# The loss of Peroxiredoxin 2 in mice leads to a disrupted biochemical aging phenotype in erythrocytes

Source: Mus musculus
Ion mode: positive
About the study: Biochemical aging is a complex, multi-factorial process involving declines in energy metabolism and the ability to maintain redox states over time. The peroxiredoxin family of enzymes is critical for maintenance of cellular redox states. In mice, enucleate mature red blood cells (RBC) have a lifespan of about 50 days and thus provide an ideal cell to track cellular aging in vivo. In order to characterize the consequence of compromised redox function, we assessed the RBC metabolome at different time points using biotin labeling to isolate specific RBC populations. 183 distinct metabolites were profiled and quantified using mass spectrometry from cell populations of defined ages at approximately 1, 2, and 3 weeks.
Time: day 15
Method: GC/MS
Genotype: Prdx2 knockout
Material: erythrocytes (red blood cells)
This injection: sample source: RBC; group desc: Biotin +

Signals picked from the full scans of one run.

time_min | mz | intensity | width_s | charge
14.66 | 178.4 | 6.1e4 | 2 | -
14.66 | 77.1 | 9.3e4 | 2 | -
14.66 | 91.1 | 8.5e4 | 2 | -
14.66 | 118.2 | 6.6e4 | 2 | -
14.67 | 431.2 | 8.2e4 | 5 | -
14.67 | 129.2 | 8.2e4 | 2 | -
14.67 | 190.1 | 8.0e4 | 2 | -
14.67 | 401.4 | 6.1e4 | 2 | -
14.67 | 278.6 | 6.0e4 | 3 | -
14.67 | 313.3 | 6.9e4 | 1 | -
14.68 | 340.6 | 2.2e5 | 1 | -
14.68 | 299.0 | 9.0e4 | 3 | -
14.68 | 201.2 | 6.1e4 | 2 | 1
14.69 | 324.3 | 1.0e5 | 3 | -
14.69 | 102.9 | 8.7e4 | 1 | -
14.70 | 118.7 | 8.4e4 | 2 | -
14.70 | 313.2 | 7.0e4 | 1 | -
14.70 | 327.9 | 1.4e5 | 1 | -
14.71 | 85.0 | 1.5e5 | 1 | -
14.71 | 176.8 | 9.1e4 | 1 | -
14.71 | 279.1 | 8.5e4 | 3 | -
14.71 | 428.4 | 6.2e4 | 3 | -
14.71 | 277.3 | 9.0e4 | 2 | -
14.71 | 238.9 | 7.6e4 | 5 | -
14.72 | 429.2 | 2.4e5 | 3 | -
14.72 | 192.0 | 2.3e5 | 1 | -
14.72 | 356.9 | 8.2e4 | 3 | -
14.72 | 448.5 | 7.3e4 | 1 | -
14.72 | 357.2 | 1.7e5 | 2 | -
14.72 | 356.2 | 1.7e5 | 2 | -
14.72 | 235.3 | 1.7e5 | 2 | -
14.72 | 100.2 | 1.1e5 | 2 | -
14.72 | 88.0 | 7.0e4 | 3 | -
14.72 | 263.0 | 7.0e4 | 2 | -
14.72 | 304.2 | 6.6e4 | 2 | 1
14.72 | 62.1 | 6.1e4 | 1 | -
14.72 | 286.4 | 6.0e4 | 2 | -
14.72 | 302.3 | 2.4e5 | 2 | -
14.72 | 154.2 | 1.9e5 | 3 | -
14.72 | 232.2 | 1.8e5 | 1 | -
